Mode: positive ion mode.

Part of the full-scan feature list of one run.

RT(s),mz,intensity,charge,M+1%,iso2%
243,660.809,2.8e1,-,-,-
243,141.961,3.8e1,-,-,-
244,452.228,7.1e1,-,-,-
244,1151.302,4.5e1,-,-,-
244,603.112,3.3e1,-,-,-
244,1153.328,1.6e1,-,-,-
245,925.206,5.4e1,-,-,-
245,678.149,4.1e1,-,-,-
245,435.026,2.2e1,-,-,-
246,436.018,6.3e1,-,-,-
246,304.166,5.7e1,-,-,-
246,293.072,5.6e1,-,-,-
246,480.024,1.5e1,-,-,-
246,431.251,2.9e1,-,-,-
247,840.091,5.0e1,-,-,-
247,431.098,7.4e1,-,-,-
247,548.022,2.3e1,-,-,-
248,151.040,6.7e1,-,-,-
248,481.105,3.7e1,-,-,-
248,169.051,2.5e1,-,-,-
248,225.154,2.0e1,-,-,-
248,375.130,3.3e1,-,-,-
248,1035.252,2.3e1,-,-,-
249,603.118,3.9e1,1,34,-
249,330.552,3.7e1,-,-,-
249,445.115,3.7e1,-,-,-
249,653.187,2.0e1,-,-,-
250,1184.222,6.5e1,1,76,26
250,1747.385,5.4e1,1,74,-
250,591.605,4.7e1,-,-,-
250,310.036,2.7e1,-,-,-
250,584.111,2.4e1,-,-,-
250,141.056,1.9e1,-,-,-
250,303.144,6.8e1,-,-,-
250,664.080,6.4e1,1,56,-
250,659.104,3.1e1,-,-,-
251,605.121,1.5e1,-,-,-
252,181.050,7.0e1,-,-,-
252,159.103,3.7e1,-,-,-
253,757.222,6.0e1,-,-,-
253,177.059,2.3e1,-,-,-
253,597.184,5.9e1,-,-,-
253,113.967,3.3e1,-,-,-
254,111.986,1.7e1,-,-,-
255,168.068,2.2e1,-,-,-
256,341.140,2.3e1,-,-,-
257,651.088,6.4e1,-,-,-
257,529.043,3.4e1,-,-,-
257,1836.408,6.7e1,1,113,76
257,945.161,2.1e1,-,-,-
257,1805.473,1.7e1,-,-,-
257,1240.258,1.7e1,-,-,-
257,614.131,1.6e1,-,-,-
258,633.126,4.1e1,-,-,-
258,1213.306,3.9e1,-,-,-
258,646.086,1.7e1,-,-,-
258,946.656,1.6e1,-,-,-
258,552.321,7.1e1,-,-,-
260,577.155,4.3e1,1,45,-
261,815.222,3.4e1,-,-,-
261,111.983,2.2e1,-,-,-
262,339.080,2.6e1,-,-,-
262,609.282,2.0e1,-,-,-
263,105.035,4.7e1,-,-,-
263,426.033,2.9e1,-,-,-
264,755.180,5.2e1,-,-,-
264,345.159,3.7e1,-,-,-
264,1381.378,5.3e1,-,-,-
264,1435.292,3.3e1,-,-,-
264,143.108,2.3e1,-,-,-
265,1271.348,6.5e1,-,-,-
265,809.188,6.0e1,1,36,-
265,1465.308,5.1e1,1,65,-
265,652.114,2.0e1,-,-,-
265,373.248,3.3e1,-,-,-
265,790.620,2.8e1,-,-,-
266,629.985,3.7e1,-,-,-
266,786.206,2.9e1,-,-,-
266,219.103,7.1e1,-,-,-
266,801.197,3.4e1,-,-,-
266,559.058,3.1e1,-,-,-
266,545.207,2.5e1,-,-,-
267,804.101,2.6e1,3,150,-
267,339.068,2.2e1,-,-,-
268,128.953,5.1e1,-,-,-
268,577.153,3.7e1,-,-,-
268,209.079,2.0e1,-,-,-
268,600.265,1.6e1,-,-,-
269,593.151,3.8e1,-,-,-
269,209.083,2.0e1,-,-,-
269,496.220,6.3e1,-,-,-
269,736.748,5.2e1,3,118,-
269,737.759,2.3e1,-,-,-
270,771.860,2.1e1,-,-,-
270,803.233,1.9e1,-,-,-
270,360.212,1.9e1,-,-,-
271,374.235,3.6e1,-,-,-
271,514.903,2.6e1,-,-,-
271,777.088,3.4e1,-,-,-
271,778.094,2.9e1,-,-,-
272,682.140,6.8e1,-,-,-
272,1365.307,2.0e1,-,-,-
272,565.161,3.0e1,1,40,-
272,201.122,1.7e1,-,-,-
273,668.149,1.5e1,-,-,-
274,423.123,4.1e1,-,-,-
274,497.228,1.7e1,-,-,-
275,609.185,5.2e1,-,-,-
275,171.989,1.7e1,-,-,-
276,461.766,4.6e1,-,-,-
276,141.962,3.1e1,-,-,-
276,143.121,2.3e1,-,-,-
276,756.315,1.8e1,-,-,-
277,186.960,3.8e1,-,-,-
277,581.150,3.6e1,-,-,-
278,481.230,3.2e1,-,-,-
278,590.108,2.6e1,-,-,-
278,223.134,2.3e1,-,-,-
278,370.245,3.1e1,-,-,-
278,591.126,1.9e1,-,-,-
278,251.088,1.8e1,-,-,-
279,437.992,2.7e1,-,-,-
279,671.190,2.0e1,-,-,-
279,137.062,7.1e1,-,-,-
279,521.193,6.6e1,-,-,-
280,609.188,6.6e1,-,-,-
280,789.197,3.3e1,-,-,-
280,597.164,2.0e1,-,-,-
281,165.055,4.7e1,-,-,-
281,351.993,2.1e1,-,-,-
281,546.123,1.8e1,-,-,-
281,303.049,6.9e1,-,-,-
281,788.214,5.0e1,-,-,-
281,545.201,3.6e1,-,-,-
281,621.222,3.3e1,-,-,-
281,423.131,2.8e1,-,-,-
281,375.013,2.8e1,-,-,-
281,332.023,2.8e1,-,-,-
282,318.180,2.7e1,-,-,-
282,360.159,3.8e1,-,-,-
284,423.138,2.7e1,-,-,-
284,186.960,4.2e1,-,-,-
284,735.906,2.4e1,-,-,-
284,110.019,1.5e1,-,-,-
285,699.066,1.6e1,-,-,-
286,655.187,5.9e1,-,-,-
286,802.256,4.5e1,-,-,-
286,344.256,4.1e1,-,-,-
286,111.984,2.0e1,-,-,-
287,115.966,1.6e1,-,-,-
288,578.157,2.5e1,-,-,-
289,112.016,1.9e1,-,-,-
289,207.066,5.3e1,-,-,-
289,758.021,3.2e1,-,-,-
290,165.057,4.4e1,-,-,-
290,624.279,3.1e1,-,-,-
290,855.143,5.7e1,-,-,-
290,417.165,3.0e1,-,-,-
290,428.074,2.3e1,-,-,-
291,854.139,6.1e1,-,-,-
291,833.225,2.5e1,-,-,-
291,1602.476,2.5e1,-,-,-
291,884.146,1.6e1,-,-,-
291,1571.451,5.4e1,-,-,-
291,625.300,1.5e1,-,-,-
291,211.137,1.5e1,-,-,-
292,1511.426,6.5e1,-,-,-
292,782.663,3.6e1,-,-,-
292,765.194,2.1e1,-,-,-
292,1574.445,1.7e1,-,-,-
292,797.658,4.2e1,2,141,-
292,1567.337,3.2e1,-,-,-
292,1264.357,3.1e1,-,-,-
292,786.215,2.5e1,-,-,-
293,1564.361,7.4e1,1,95,44
293,797.674,4.9e1,2,120,-
293,809.163,3.5e1,-,-,-
293,413.069,3.2e1,-,-,-
293,787.209,3.2e1,-,-,-
293,799.169,2.6e1,-,-,-
293,769.189,2.6e1,-,-,-
293,813.184,2.2e1,-,-,-
293,414.070,2.1e1,-,-,-
293,648.082,5.4e1,-,-,-
293,785.187,3.4e1,-,-,-
294,770.210,5.3e1,-,-,-
294,946.301,3.8e1,-,-,-
294,510.139,3.0e1,-,-,-
295,708.099,2.4e1,-,-,-
295,112.014,1.7e1,-,-,-
295,547.131,1.6e1,-,-,-
295,463.133,5.0e1,-,-,-
295,128.952,4.4e1,-,-,-
296,449.175,3.2e1,-,-,-
296,717.202,4.1e1,-,-,-
296,596.290,2.3e1,-,-,-
297,582.156,1.5e1,-,-,-
298,579.170,7.2e1,1,27,-
298,355.115,6.7e1,-,-,-
298,567.174,6.5e1,-,-,-
298,401.156,6.4e1,-,-,-
298,495.135,4.9e1,-,-,-
298,273.172,1.7e1,-,-,-
298,113.965,5.8e1,-,-,-
298,548.043,2.0e1,-,-,-
299,182.191,7.4e1,1,15,-
299,186.960,3.1e1,-,-,-
300,594.277,5.2e1,-,-,-
300,831.250,1.5e1,-,-,-
301,570.311,4.1e1,-,-,-
301,531.150,2.2e1,-,-,-
301,565.148,1.8e1,-,-,-
302,661.177,6.3e1,1,27,-
302,209.158,5.9e1,-,-,-
302,393.189,2.6e1,-,-,-
302,1331.302,2.2e1,-,-,-
302,738.114,3.4e1,1,48,-
303,493.133,5.0e1,-,-,-
303,111.987,2.1e1,-,-,-
304,589.197,5.4e1,1,38,-
304,128.953,5.0e1,-,-,-
305,595.278,1.9e1,-,-,-
305,347.082,7.2e1,-,-,-
305,509.131,6.0e1,-,-,-
305,599.152,2.7e1,-,-,-
306,479.120,2.7e1,-,-,-
306,169.979,1.8e1,-,-,-
306,177.058,1.6e1,-,-,-
307,839.071,1.8e1,-,-,-
307,127.040,1.4e1,-,-,-
307,763.202,5.1e1,-,-,-
307,795.115,2.2e1,-,-,-
308,744.209,4.9e1,-,-,-
308,569.198,3.2e1,-,-,-
308,787.211,6.7e1,-,-,-
308,596.173,2.4e1,-,-,-
310,793.210,3.6e1,-,-,-
311,336.185,4.8e1,-,-,-
311,771.709,1.8e1,-,-,-
311,799.180,6.3e1,1,56,-
311,607.168,2.4e1,-,-,-
311,171.997,1.5e1,-,-,-
312,520.189,3.6e1,-,-,-
312,594.278,2.9e1,-,-,-
312,619.234,2.2e1,-,-,-
312,433.113,5.4e1,-,-,-
313,111.019,4.1e1,-,-,-
313,786.227,1.8e1,-,-,-
313,541.174,1.5e1,-,-,-
313,171.993,1.5e1,-,-,-
314,191.146,6.0e1,-,-,-
314,402.245,2.8e1,-,-,-
314,358.140,1.8e1,-,-,-
314,263.973,3.8e1,-,-,-
314,105.034,3.3e1,-,-,-
315,787.229,1.5e1,-,-,-
316,891.192,7.1e1,-,-,-
317,401.158,2.9e1,-,-,-
317,546.050,2.5e1,-,-,-
317,1043.198,1.7e1,-,-,-
318,1007.250,5.7e1,-,-,-
318,1531.329,5.4e1,-,-,-
318,1530.304,5.2e1,-,-,-
318,713.247,3.3e1,-,-,-
318,758.212,1.9e1,-,-,-
318,522.249,6.0e1,-,-,-
318,731.265,1.9e1,-,-,-
318,523.260,1.7e1,-,-,-
319,955.259,5.2e1,-,-,-
319,589.089,2.6e1,-,-,-
319,469.044,2.5e1,-,-,-
319,592.053,6.2e1,-,-,-
320,508.124,5.0e1,-,-,-
320,111.984,1.8e1,-,-,-
320,948.803,1.8e1,-,-,-
320,845.220,6.2e1,-,-,-
320,799.172,6.0e1,-,-,-
321,133.101,6.9e1,-,-,-
321,764.379,2.2e1,-,-,-
321,209.159,2.0e1,-,-,-
321,195.140,5.2e1,-,-,-
321,186.959,3.5e1,-,-,-
321,801.223,3.5e1,-,-,-
322,520.231,4.4e1,-,-,-
323,223.135,2.8e1,-,-,-
323,815.214,2.7e1,-,-,-
324,520.238,3.5e1,-,-,-
324,837.279,2.4e1,-,-,-
324,185.117,2.1e1,-,-,-
325,867.274,2.1e1,-,-,-
325,186.960,4.7e1,-,-,-
325,115.966,1.6e1,-,-,-
326,721.068,3.3e1,-,-,-
326,521.234,1.5e1,-,-,-
326,775.212,4.3e1,-,-,-
327,741.206,3.6e1,-,-,-
327,685.182,1.9e1,-,-,-
328,771.238,5.1e1,-,-,-
328,491.120,4.3e1,-,-,-
328,660.200,3.5e1,-,-,-
328,169.984,1.7e1,-,-,-
328,128.951,4.7e1,-,-,-
331,773.262,3.9e1,-,-,-
331,771.221,5.4e1,-,-,-
331,712.186,2.3e1,-,-,-
331,655.190,1.7e1,-,-,-
332,671.206,6.5e1,-,-,-
332,609.269,1.8e1,-,-,-
332,692.210,3.4e1,-,-,-
332,680.215,2.1e1,-,-,-
332,788.136,1.9e1,-,-,-
332,447.221,1.8e1,-,-,-
332,169.978,1.5e1,-,-,-
333,641.195,2.3e1,-,-,-
333,836.261,3.7e1,-,-,-
333,592.206,1.7e1,-,-,-
334,835.269,6.5e1,-,-,-
334,597.161,2.7e1,-,-,-
334,823.392,1.6e1,-,-,-
334,751.080,2.6e1,-,-,-
335,433.239,5.3e1,-,-,-
335,595.301,4.4e1,-,-,-
335,666.224,3.4e1,-,-,-
335,271.195,3.3e1,-,-,-
337,141.961,4.1e1,-,-,-
337,111.982,2.2e1,-,-,-
337,401.150,1.8e1,-,-,-
338,720.216,6.7e1,-,-,-
338,209.080,2.0e1,-,-,-
339,128.951,4.2e1,-,-,-
339,112.016,2.4e1,-,-,-
339,599.308,7.1e1,-,-,-
339,563.290,3.9e1,1,39,-
340,800.232,1.6e1,-,-,-
340,419.150,3.5e1,-,-,-
342,739.187,4.7e1,-,-,-
342,741.211,4.5e1,-,-,-
342,431.194,2.6e1,-,-,-
342,494.130,1.6e1,-,-,-
343,493.137,4.5e1,-,-,-
343,742.186,3.0e1,-,-,-
344,186.958,3.8e1,-,-,-
345,169.979,2.2e1,-,-,-
345,492.140,1.6e1,-,-,-
346,115.967,1.6e1,-,-,-
348,666.221,2.6e1,-,-,-
348,613.316,2.3e1,-,-,-
349,1310.336,4.6e1,-,-,-
349,141.964,4.3e1,-,-,-
349,581.147,1.7e1,-,-,-
349,759.220,7.2e1,-,-,-
350,468.245,3.2e1,-,-,-
350,754.248,2.4e1,-,-,-
350,407.175,1.7e1,-,-,-
350,219.103,4.9e1,-,-,-
350,873.759,2.0e1,-,-,-
352,113.965,7.4e1,-,-,-
352,227.028,2.8e1,-,-,-
353,982.926,4.0e1,-,-,-
353,306.024,2.1e1,-,-,-
354,139.039,5.6e1,-,-,-
354,775.213,3.7e1,-,-,-
354,121.026,3.6e1,-,-,-
354,233.988,2.7e1,-,-,-
355,154.994,1.8e1,-,-,-
356,831.244,2.2e1,-,-,-
356,341.144,2.0e1,-,-,-
356,527.149,3.0e1,-,-,-
358,186.957,3.7e1,-,-,-
359,745.210,2.1e1,-,-,-
359,115.963,1.8e1,-,-,-
360,211.134,2.2e1,-,-,-
360,154.990,1.5e1,-,-,-
361,1495.596,1.5e1,-,-,-
362,1463.997,2.6e1,-,-,-
362,186.961,4.2e1,-,-,-
363,469.114,6.6e1,-,-,-
363,631.164,5.0e1,-,-,-
363,470.124,1.7e1,-,-,-
363,775.215,6.4e1,-,-,-
364,353.092,4.0e1,-,-,-
364,112.014,2.3e1,-,-,-
364,776.233,2.3e1,-,-,-
365,660.197,2.9e1,-,-,-
365,827.278,3.8e1,1,51,-
366,527.161,3.2e1,-,-,-
366,671.204,4.5e1,-,-,-
366,630.144,2.5e1,-,-,-
367,629.130,7.0e1,-,-,-
367,331.085,3.8e1,-,-,-
368,711.181,3.7e1,-,-,-
369,128.954,5.4e1,-,-,-
370,154.990,2.0e1,-,-,-
370,130.966,6.3e1,-,-,-
370,169.978,1.7e1,-,-,-
371,130.968,6.7e1,-,-,-
372,801.212,2.2e1,-,-,-
372,478.149,1.7e1,-,-,-
373,115.962,2.3e1,-,-,-
373,171.994,1.7e1,-,-,-
